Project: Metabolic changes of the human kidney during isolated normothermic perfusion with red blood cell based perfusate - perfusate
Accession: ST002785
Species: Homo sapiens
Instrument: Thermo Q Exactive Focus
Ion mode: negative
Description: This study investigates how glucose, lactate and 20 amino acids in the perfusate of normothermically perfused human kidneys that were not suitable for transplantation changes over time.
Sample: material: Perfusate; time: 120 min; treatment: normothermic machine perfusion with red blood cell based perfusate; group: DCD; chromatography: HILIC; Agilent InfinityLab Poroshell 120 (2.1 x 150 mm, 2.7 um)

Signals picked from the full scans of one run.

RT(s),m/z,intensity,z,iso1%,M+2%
475,125.900,3.7e4,-,-,-
475,144.038,7.1e4,-,-,-
476,224.074,1.8e5,-,-,-
476,94.925,3.3e4,-,-,-
476,222.968,3.3e4,-,-,-
476,119.069,3.9e4,-,-,-
476,246.074,3.3e4,-,-,-
477,223.080,4.0e4,-,-,-
477,373.043,2.8e4,-,-,-
477,213.017,2.8e4,-,-,-
477,156.912,6.2e4,-,-,-
477,158.910,3.3e4,-,-,-
477,178.994,2.8e4,-,-,-
478,267.072,8.5e4,-,-,-
478,179.121,3.0e4,-,-,-
478,214.947,3.6e4,-,-,-
478,117.049,2.9e4,-,-,-
479,105.989,3.7e4,-,-,-
479,114.028,5.9e4,-,-,-
481,117.056,4.0e4,-,-,-
481,123.022,3.4e4,-,-,-
481,160.935,2.4e5,-,-,-
481,321.080,2.2e5,-,-,-
481,419.140,2.9e4,-,-,-
482,168.089,2.9e4,-,-,-
482,276.131,3.5e4,-,-,-
482,337.054,3.2e4,-,-,-
482,159.939,1.0e5,-,-,-
482,125.900,5.6e4,-,-,-
482,246.074,3.6e4,-,-,-
482,237.062,3.2e4,-,-,-
483,185.094,7.6e4,-,-,-
483,181.060,1.9e5,-,-,-
483,166.013,1.2e5,-,-,-
483,156.944,2.8e4,-,-,-
484,99.009,2.8e4,-,-,-
485,123.027,2.8e4,-,-,-
485,245.115,3.5e4,-,-,-
485,115.021,5.3e4,-,-,-
486,125.900,6.2e4,-,-,-
486,95.014,3.2e4,-,-,-
486,165.005,2.4e5,-,-,-
486,119.000,3.9e4,-,-,-
486,127.897,2.8e4,-,-,-
486,335.049,2.2e5,-,-,-
486,230.017,1.7e5,-,-,-
486,168.018,8.4e4,-,-,-
486,251.998,7.3e4,-,-,-
486,454.107,3.6e4,-,-,-
486,376.110,3.0e4,-,-,-
487,147.066,1.1e5,-,-,-
487,249.024,5.1e4,-,-,-
487,123.902,1.5e5,-,-,-
487,266.946,5.5e4,-,-,-
488,271.103,2.4e5,1,14,-
488,347.084,1.1e5,-,-,-
488,349.099,9.2e4,-,-,-
488,255.072,5.6e4,-,-,-
488,89.047,2.8e4,-,-,-
488,344.135,2.1e5,1,20,-
488,237.077,5.9e4,-,-,-
488,189.003,4.4e4,-,-,-
488,119.069,3.9e4,-,-,-
488,175.025,3.5e4,-,-,-
488,207.139,3.4e4,-,-,-
488,224.979,3.2e4,-,-,-
488,218.103,8.7e4,-,-,-
489,147.946,4.1e4,-,-,-
489,89.002,2.9e4,-,-,-
490,266.088,2.0e5,-,-,-
490,152.996,4.4e4,-,-,-
492,181.136,4.3e4,-,-,-
492,220.049,1.5e5,-,-,-
493,361.135,1.9e5,-,-,-
493,329.036,3.1e4,-,-,-
493,75.009,1.6e5,-,-,-
493,181.005,3.8e4,-,-,-
494,160.061,9.5e4,-,-,-
494,243.097,3.3e4,-,-,-
494,119.070,3.2e4,-,-,-
494,287.077,2.9e4,-,-,-
494,221.049,3.2e4,-,-,-
495,116.035,6.2e4,-,-,-
496,124.066,6.7e4,-,-,-
497,203.053,1.1e5,-,-,-
497,362.138,3.2e4,-,-,-
497,229.119,2.1e5,1,12,-
497,328.124,1.8e5,1,14,-
497,326.109,1.3e5,1,13,-
497,246.071,8.9e4,-,-,-
497,323.096,5.2e4,-,-,-
497,292.115,4.2e4,-,-,-
497,549.184,4.0e4,-,-,-
497,119.000,3.9e4,-,-,-
498,129.019,5.3e4,-,-,-
498,375.168,2.9e4,-,-,-
499,210.038,3.4e4,-,-,-
499,75.009,1.3e5,-,-,-
499,242.096,1.6e5,-,-,-
499,263.075,9.1e4,-,-,-
499,181.007,3.8e4,-,-,-
500,163.061,2.0e5,-,-,-
500,227.077,1.7e5,-,-,-
500,207.068,6.2e4,-,-,-
500,138.860,4.6e4,-,-,-
500,226.065,4.1e4,-,-,-
500,213.013,3.4e4,-,-,-
500,227.960,3.4e4,-,-,-
501,279.089,1.3e5,-,-,-
501,363.150,6.2e4,-,-,-
501,299.007,5.6e4,-,-,-
501,372.140,2.5e5,1,23,-
501,280.997,1.4e5,-,-,-
501,375.059,5.1e4,-,-,-
502,278.093,3.7e4,-,-,-
502,181.005,3.4e4,-,-,-
503,310.150,1.3e5,-,-,-
503,306.993,4.9e4,-,-,-
503,125.900,4.7e4,-,-,-
503,239.030,3.2e4,-,-,-
503,346.150,1.3e5,1,19,-
503,147.045,6.8e4,-,-,-
504,71.014,2.3e5,-,-,-
504,376.164,1.1e5,-,-,-
504,284.049,9.3e4,-,-,-
504,215.129,5.7e4,-,-,-
505,127.076,1.3e5,1,9,-
507,141.067,6.0e4,-,-,-
507,326.088,5.7e4,-,-,-
507,468.158,3.3e4,-,-,-
507,367.135,7.1e4,-,-,-
507,365.120,6.6e4,-,-,-
508,71.014,1.4e5,-,-,-
509,119.001,3.4e4,-,-,-
511,125.900,4.2e4,-,-,-
512,312.166,6.1e4,-,-,-
513,119.070,3.7e4,-,-,-
514,348.041,2.8e4,-,-,-
515,417.173,3.5e4,-,-,-
516,119.001,3.2e4,-,-,-
516,125.900,3.9e4,-,-,-
516,212.090,7.4e4,-,-,-
516,173.045,6.0e4,-,-,-
517,346.993,4.3e4,-,-,-
518,140.986,8.6e4,-,-,-
519,349.074,9.9e4,-,-,-
519,226.075,5.6e4,-,-,-
519,303.085,3.6e4,-,-,-
520,187.072,1.8e5,-,-,-
520,171.077,5.7e4,-,-,-
521,155.874,3.7e4,-,-,-
524,119.000,3.5e4,-,-,-
526,119.071,3.1e4,-,-,-
529,140.986,8.2e4,-,-,-
530,125.900,3.8e4,-,-,-
530,186.017,3.0e4,-,-,-
532,201.113,4.7e4,-,-,-
532,213.004,3.8e4,-,-,-
532,490.169,3.8e4,-,-,-
532,299.070,3.7e4,-,-,-
533,136.891,1.7e5,-,-,-
533,98.967,8.8e4,-,-,-
533,140.986,7.6e4,-,-,-
533,132.900,3.6e4,-,-,-
534,125.900,3.4e4,-,-,-
535,285.086,3.9e4,-,-,-
535,144.045,3.4e4,-,-,-
535,180.957,3.6e4,-,-,-
536,96.986,5.9e4,-,-,-
536,125.900,3.6e4,-,-,-
537,214.047,5.0e4,-,-,-
538,308.098,3.0e4,-,-,-
539,158.061,4.1e4,-,-,-
539,137.035,9.3e4,-,-,-
540,96.986,6.1e4,-,-,-
540,140.986,8.5e4,-,-,-
542,140.986,9.6e4,-,-,-
542,214.022,5.0e4,-,-,-
542,306.130,3.7e4,-,-,-
542,96.986,5.4e4,-,-,-
543,243.135,6.5e4,-,-,-
544,328.107,7.7e4,-,-,-
544,330.122,3.9e4,-,-,-
545,230.047,3.7e4,-,-,-
545,140.986,8.7e4,-,-,-
545,150.039,6.0e4,-,-,-
546,154.966,1.4e5,-,-,-
546,96.986,4.9e4,-,-,-
547,119.001,3.5e4,-,-,-
550,134.973,3.2e4,-,-,-
551,140.986,9.4e4,-,-,-
552,176.983,7.8e4,-,-,-
552,119.070,3.2e4,-,-,-
553,130.957,3.2e4,-,-,-
553,149.047,2.9e4,-,-,-
553,292.115,7.0e4,-,-,-
553,125.900,3.1e4,-,-,-
556,105.019,1.1e5,-,-,-
556,119.000,3.6e4,-,-,-
558,119.069,3.9e4,-,-,-
